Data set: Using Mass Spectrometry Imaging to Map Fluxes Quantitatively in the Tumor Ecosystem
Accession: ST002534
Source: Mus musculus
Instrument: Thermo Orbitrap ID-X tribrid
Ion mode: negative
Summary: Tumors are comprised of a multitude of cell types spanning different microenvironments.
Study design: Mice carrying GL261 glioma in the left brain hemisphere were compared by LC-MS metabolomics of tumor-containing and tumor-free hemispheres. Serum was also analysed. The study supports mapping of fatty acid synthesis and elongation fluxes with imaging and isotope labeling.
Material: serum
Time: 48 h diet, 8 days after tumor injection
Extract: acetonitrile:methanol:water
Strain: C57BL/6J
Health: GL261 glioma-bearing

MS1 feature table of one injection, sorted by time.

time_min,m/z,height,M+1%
4.21,98.956,6.2e3,-
4.21,105.960,5.9e3,-
4.21,208.940,5.8e3,-
4.21,68.023,4.2e3,-
4.21,260.001,4.1e3,-
4.21,184.098,3.5e3,-
4.21,285.135,3.5e3,-
4.21,67.020,3.0e3,-
4.21,280.236,2.7e3,-
4.24,306.061,8.6e4,-
4.24,576.149,8.3e4,27
4.24,267.066,6.6e4,-
4.24,307.064,3.9e4,-
4.24,261.002,3.4e4,-
4.24,307.054,2.1e4,-
4.24,130.084,1.5e4,-
4.24,272.082,1.5e4,31
4.24,230.009,1.2e4,-
4.24,309.070,1.2e4,-
4.24,270.076,1.0e4,-
4.24,581.166,9.5e3,-
4.24,267.088,9.3e3,-
4.24,325.032,9.0e3,-
4.24,580.163,8.7e3,-
4.24,255.226,8.6e3,-
4.24,487.307,8.6e3,-
4.24,255.985,7.6e3,-
4.24,257.994,6.6e3,-
4.24,399.078,6.6e3,-
4.24,75.963,6.4e3,-
4.24,842.222,6.4e3,-
4.24,102.056,5.9e3,-
4.24,259.998,5.4e3,-
4.24,593.114,4.9e3,-
4.24,258.995,4.8e3,-
4.24,339.203,4.6e3,-
4.24,258.997,4.1e3,-
4.24,254.015,3.9e3,-
4.24,90.010,3.8e3,-
4.24,361.010,3.5e3,-
4.24,111.009,3.3e3,-
4.24,282.254,3.3e3,-
4.24,238.128,3.1e3,-
4.24,137.892,2.8e3,-
4.27,254.982,7.7e4,7
4.27,232.925,4.9e4,8
4.27,288.911,1.8e4,-
4.27,397.080,1.2e4,-
4.27,267.059,1.0e4,-
4.27,294.179,9.5e3,-
4.27,169.834,8.6e3,-
4.27,231.012,8.4e3,-
4.27,309.063,8.3e3,-
4.27,127.948,7.9e3,-
4.27,325.035,7.8e3,-
4.27,226.012,7.6e3,-
4.27,449.025,6.6e3,-
4.27,234.010,6.4e3,-
4.27,138.860,6.4e3,-
4.27,185.082,6.3e3,-
4.27,215.006,5.6e3,-
4.27,226.015,4.8e3,-
4.27,171.832,4.7e3,-
4.27,77.970,4.5e3,-
4.27,132.900,4.2e3,-
4.27,231.000,4.2e3,-
4.27,514.139,4.0e3,-
4.27,231.002,3.9e3,-
4.27,221.157,3.8e3,-
4.27,134.036,3.6e3,-
4.27,191.022,3.6e3,-
4.27,363.006,3.5e3,-
4.27,257.151,3.4e3,-
4.27,290.906,2.9e3,-
4.31,136.863,9.4e4,-
4.31,235.014,3.8e4,-
4.31,230.006,2.9e4,-
4.31,228.000,2.2e4,21
4.31,92.036,1.7e4,-
4.31,232.013,1.4e4,-
4.31,136.893,1.4e4,-
4.31,231.010,1.2e4,-
4.31,94.925,1.0e4,-
4.31,167.837,7.9e3,-
4.31,257.991,7.0e3,-
4.31,129.019,6.8e3,-
4.31,294.182,6.0e3,-
4.31,127.949,4.6e3,-
4.31,232.006,4.6e3,-
4.31,157.006,4.6e3,-
4.31,233.007,4.4e3,-
4.31,170.997,4.2e3,-
4.31,144.046,4.0e3,-
4.31,215.093,3.3e3,-
4.31,201.113,3.2e3,-
4.31,175.062,2.7e3,-
4.34,235.016,1.7e4,-
4.34,232.003,7.8e3,-
4.34,232.015,7.5e3,-
4.34,138.861,5.3e3,-
4.34,232.032,4.9e3,-
4.34,139.017,3.6e3,-
4.34,175.025,3.2e3,-
4.34,181.028,3.0e3,-
4.38,99.009,5.4e3,-
4.38,199.049,4.9e3,-
4.38,129.020,4.3e3,-
4.38,142.999,4.1e3,-
4.38,179.023,2.7e3,-
4.41,130.091,1.7e4,-
4.41,207.057,1.6e4,-
4.41,223.031,8.5e3,-
4.41,279.012,7.0e3,-
4.41,130.092,6.4e3,-
4.41,201.029,5.0e3,-
4.41,166.064,2.9e3,-
4.45,91.032,9.7e4,-
4.45,202.039,6.8e4,7
4.45,223.083,4.3e4,-
4.45,202.048,3.5e4,12
4.45,207.055,3.3e4,-
4.45,345.013,3.2e4,-
4.45,277.016,2.2e4,-
4.45,277.018,1.4e4,-
4.45,223.028,1.4e4,-
4.45,204.055,1.1e4,-
4.45,203.051,1.1e4,-
4.45,164.065,1.0e4,-
4.45,335.116,1.0e4,-
4.45,169.081,9.2e3,-
4.45,474.845,6.7e3,-
4.45,279.015,5.8e3,-
4.45,179.021,4.9e3,-
4.45,169.083,4.7e3,-
4.45,206.052,4.6e3,-
4.45,404.980,3.4e3,-
4.45,203.039,3.1e3,-
4.48,303.012,2.0e4,14
4.48,199.047,8.0e3,-
4.48,380.990,7.1e3,-
4.48,344.016,6.6e3,-
4.48,302.016,5.8e3,-
4.48,199.032,4.5e3,-
4.48,209.067,3.5e3,-
4.48,344.020,3.2e3,-
4.52,202.050,1.2e4,-
4.52,118.994,8.0e3,-
4.52,217.102,3.4e3,-
4.55,166.056,2.1e4,-
4.55,154.949,9.9e3,-
4.55,156.008,9.6e3,-
4.55,96.961,7.1e3,-
4.55,68.996,5.6e3,-
4.55,171.832,3.7e3,-
4.55,225.029,3.5e3,-
4.59,136.863,9.5e4,-
4.59,125.900,4.2e4,-
4.59,196.067,1.1e4,-
4.59,329.153,9.5e3,-
4.59,233.927,7.3e3,-
4.59,256.062,5.8e3,-
4.59,264.077,4.2e3,-
4.59,260.073,3.9e3,-
4.59,150.887,3.5e3,-
4.59,135.896,3.4e3,-
4.62,293.177,6.0e4,-
4.62,262.080,1.4e4,-
4.62,256.060,9.9e3,-
4.62,234.924,8.1e3,-
4.62,329.156,7.3e3,-
4.62,262.082,5.9e3,-
4.62,516.327,4.4e3,-
4.62,394.858,3.4e3,-
4.62,171.066,2.9e3,-
4.62,258.057,2.9e3,-
4.66,209.935,7.7e4,11
4.66,336.900,5.7e4,-
4.66,149.048,2.9e4,-
4.66,172.958,1.5e4,-
4.66,237.127,1.0e4,-
4.66,132.956,8.9e3,-
4.66,195.044,7.6e3,-
4.66,248.057,7.0e3,-
4.66,268.902,6.1e3,-
4.66,162.077,5.2e3,-
4.66,225.026,4.9e3,-
4.66,85.030,4.7e3,-
4.66,210.954,4.5e3,-
4.66,259.070,3.8e3,-
4.66,261.076,3.5e3,-
4.66,213.965,3.4e3,-
4.66,389.890,3.0e3,-
4.66,105.020,2.9e3,-
4.66,188.093,2.8e3,-
4.69,78.959,1.3e5,-
4.69,156.007,8.1e4,-
4.69,259.131,6.3e4,18
4.69,154.948,3.8e4,-
4.69,260.134,3.5e4,-
4.69,261.137,3.0e4,-
4.69,228.996,1.9e4,-
4.69,262.140,1.8e4,-
4.69,233.924,1.2e4,-
4.69,208.940,1.1e4,-
4.69,287.912,1.1e4,-
4.69,390.887,9.9e3,38
4.69,335.903,9.8e3,-
4.69,208.941,9.7e3,-
4.69,108.030,8.0e3,-
4.69,234.922,6.9e3,-
4.69,263.144,5.8e3,-
4.69,289.909,5.7e3,-
4.69,105.019,4.8e3,-
4.69,154.869,4.8e3,-
4.69,284.076,3.7e3,-
4.69,270.899,3.6e3,-
4.69,331.150,3.0e3,-
4.69,208.944,3.0e3,-
4.69,158.952,2.8e3,-
4.69,219.037,2.7e3,-
4.73,173.057,7.0e4,10
4.73,278.056,5.3e4,7
4.73,116.051,5.2e4,-
4.73,153.999,1.7e4,-
4.73,128.035,1.2e4,-
4.73,262.143,1.1e4,-
4.73,155.046,1.1e4,-
4.73,244.066,9.6e3,-
4.73,249.085,8.9e3,-
4.73,364.890,8.8e3,23
4.73,242.078,8.3e3,-
4.73,251.089,7.3e3,-
4.73,248.082,7.2e3,-
4.73,108.030,6.7e3,-
4.73,247.076,6.7e3,-
4.73,338.896,6.3e3,-
4.73,190.041,5.2e3,-
4.73,153.032,4.0e3,-
4.73,393.279,3.6e3,-
4.73,169.100,3.0e3,-
4.73,181.037,2.9e3,-
4.73,650.142,2.9e3,-
4.76,293.115,3.4e4,-
4.76,294.118,1.8e4,-
4.76,295.122,1.5e4,-
4.76,313.909,1.3e4,-
4.76,249.083,1.3e4,-
4.76,248.079,1.3e4,-
4.76,296.125,1.2e4,-
4.76,250.086,1.2e4,-
4.76,153.031,1.1e4,-
4.76,187.100,1.0e4,-
4.76,190.039,9.0e3,-
4.76,72.944,6.2e3,-
4.76,246.072,6.0e3,-
4.76,279.039,5.4e3,-
4.76,234.931,4.2e3,-
4.76,279.042,4.1e3,-
4.76,192.036,3.3e3,-
4.80,312.910,1.0e5,-
4.80,187.098,3.0e4,-
4.80,311.913,1.3e4,-
4.80,248.054,1.2e4,-
4.80,337.899,9.1e3,-
4.80,377.048,8.7e3,-
4.80,208.942,8.4e3,-
4.80,152.998,8.3e3,-
4.80,203.092,7.3e3,-
4.80,317.037,6.9e3,-
4.80,392.884,5.5e3,-
4.80,292.892,5.3e3,-
4.80,217.030,4.0e3,-
4.80,204.082,4.0e3,-
4.80,275.938,3.6e3,-
4.80,472.130,3.5e3,-
4.80,178.039,3.2e3,-
4.80,102.056,2.7e3,-
4.83,261.042,3.9e4,7
4.83,142.067,3.0e4,-
4.83,407.174,2.2e4,23
4.83,443.150,1.7e4,-
4.83,258.921,1.6e4,-
4.83,276.934,1.3e4,-
4.83,242.060,1.3e4,-
4.83,159.093,1.0e4,-
4.83,157.125,9.8e3,-
4.83,429.155,7.7e3,-
4.83,139.045,6.4e3,-
4.83,445.147,5.8e3,-
4.83,204.080,4.5e3,-
4.83,80.975,4.1e3,-
4.83,254.939,3.4e3,-
4.83,259.921,3.2e3,-
4.83,155.947,3.2e3,-
4.83,414.172,3.1e3,-
4.83,108.902,3.1e3,-
4.83,268.904,3.0e3,-
4.83,611.264,2.9e3,-
4.83,316.903,2.9e3,-
4.83,159.094,2.8e3,-
4.87,203.088,2.9e4,-
4.87,203.078,1.4e4,-
4.87,487.114,7.8e3,-
4.87,274.062,6.6e3,-
4.87,152.872,6.6e3,-
4.87,238.097,6.4e3,-
4.87,275.935,5.4e3,-
4.87,319.000,5.4e3,-
4.87,145.054,5.3e3,-
4.87,273.061,5.2e3,-
4.87,257.925,5.0e3,-
4.87,154.062,5.0e3,-
4.87,129.000,4.8e3,-
4.87,315.906,4.0e3,-
4.87,197.958,3.9e3,-
4.87,277.931,3.5e3,-
4.87,272.058,3.5e3,-
4.87,217.049,3.3e3,-
4.87,260.919,3.1e3,-
4.87,278.930,2.9e3,-
4.90,130.958,1.0e5,-
4.90,246.058,4.0e4,7
4.90,314.906,3.0e4,-
4.90,272.065,2.6e4,-
4.90,276.932,2.3e4,-
4.90,273.068,2.3e4,-
4.90,271.062,2.1e4,-
4.90,269.055,1.9e4,-
4.90,271.064,1.9e4,-
4.90,198.954,1.5e4,-
4.90,332.916,1.5e4,15
4.90,238.095,1.3e4,26
4.90,215.033,1.2e4,-
4.90,145.053,1.1e4,-
4.90,270.058,1.1e4,-
4.90,331.919,1.0e4,-
4.90,258.924,1.0e4,-
4.90,128.036,8.4e3,-
4.90,270.060,8.4e3,-
4.90,273.058,8.2e3,-
4.90,252.942,7.9e3,-
4.90,271.052,7.7e3,-
4.90,329.923,7.7e3,-
4.90,277.072,7.1e3,-
4.90,96.972,6.3e3,-
4.90,195.976,6.1e3,-
4.90,239.066,6.1e3,-
4.90,275.068,5.8e3,-
4.90,96.922,5.6e3,-
4.90,440.873,5.2e3,-
4.90,275.065,5.1e3,-
4.90,212.981,4.9e3,-
4.90,378.046,4.1e3,-
4.90,320.997,3.7e3,-
4.90,278.075,3.5e3,-
4.90,236.088,3.0e3,-
4.90,366.890,2.8e3,-
4.90,119.035,2.7e3,-
4.90,255.087,2.7e3,-
4.94,70.946,1.2e5,-
4.94,98.967,1.2e5,-
4.94,94.925,9.9e4,-
4.94,72.943,9.5e4,-
4.94,330.920,3.7e4,-
4.94,87.973,3.3e4,-
4.94,140.976,2.4e4,-
4.94,195.811,2.1e4,-
4.94,142.973,1.9e4,-
4.94,196.065,1.8e4,-
4.94,89.970,1.6e4,-
4.94,146.082,1.3e4,-
4.94,128.999,1.2e4,-
4.94,273.070,1.0e4,-
4.94,130.996,1.0e4,-
4.94,269.057,8.6e3,-
4.94,212.979,6.8e3,-
4.94,74.940,5.7e3,-
4.94,195.978,5.6e3,-
4.94,193.979,5.3e3,-
4.94,144.970,5.1e3,-
4.94,123.949,5.0e3,-
4.94,125.946,4.0e3,-
4.94,197.973,3.7e3,-
4.94,143.046,3.7e3,-
4.94,380.907,3.2e3,-
4.94,193.981,3.1e3,-
4.97,131.047,1.3e5,7
4.97,88.041,1.2e5,-
4.97,68.996,3.5e4,-
4.97,136.033,3.1e4,-
4.97,197.808,2.9e4,-
4.97,138.040,2.9e4,-
4.97,199.805,1.2e4,-
4.97,137.037,1.1e4,-
4.97,160.842,1.0e4,-
4.97,215.035,8.3e3,-
4.97,162.839,8.0e3,-
4.97,132.030,6.0e3,-
4.97,192.057,5.1e3,-
4.97,162.841,5.0e3,-
